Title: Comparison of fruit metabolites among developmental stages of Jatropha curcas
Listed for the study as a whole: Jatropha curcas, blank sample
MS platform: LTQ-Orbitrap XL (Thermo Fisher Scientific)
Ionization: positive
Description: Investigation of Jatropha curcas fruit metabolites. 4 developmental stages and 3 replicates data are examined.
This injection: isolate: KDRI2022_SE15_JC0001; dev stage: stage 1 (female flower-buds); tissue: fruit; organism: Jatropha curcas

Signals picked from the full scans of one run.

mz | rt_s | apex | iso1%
102.128 | 1980 | 1.5e5 | -
437.341 | 1980 | 9.5e4 | 37
291.195 | 1984 | 3.7e5 | 20
349.198 | 1986 | 7.4e5 | 18
350.232 | 1986 | 4.5e5 | 23
365.172 | 1986 | 3.1e5 | 18
372.274 | 1986 | 2.8e5 | 18
358.258 | 1986 | 2.1e5 | 27
675.407 | 1986 | 1.7e5 | 38
251.164 | 1986 | 1.3e5 | 17
287.140 | 1986 | 1.2e5 | 16
368.242 | 1986 | 1.0e5 | 18
534.326 | 1988 | 9.9e4 | 25
492.271 | 1990 | 2.5e5 | 23
513.305 | 1994 | 1.1e5 | 22
213.148 | 1996 | 8.7e4 | 13
195.138 | 1998 | 1.1e5 | -
447.213 | 2003 | 1.4e5 | 17
275.200 | 2005 | 1.7e5 | 20
477.248 | 2005 | 9.0e4 | 24
397.258 | 2007 | 1.2e5 | 18
235.185 | 2007 | 9.1e4 | 14
235.174 | 2007 | 8.9e4 | -
811.918 | 2009 | 3.1e5 | -
423.273 | 2013 | 1.1e5 | 29
565.279 | 2016 | 1.1e5 | 37
193.122 | 2018 | 9.8e4 | 10
171.149 | 2020 | 2.7e5 | -
439.268 | 2020 | 9.5e4 | 31
211.133 | 2020 | 8.6e4 | 14
534.326 | 2022 | 8.4e4 | 33
201.148 | 2024 | 1.8e5 | 14
245.174 | 2024 | 1.4e5 | 13
344.243 | 2026 | 1.7e5 | 21
235.175 | 2026 | 9.2e4 | -
235.185 | 2026 | 9.1e4 | -
441.284 | 2026 | 8.3e4 | 27
327.216 | 2026 | 7.9e4 | -
360.274 | 2028 | 1.2e5 | 23
491.300 | 2030 | 1.4e5 | 31
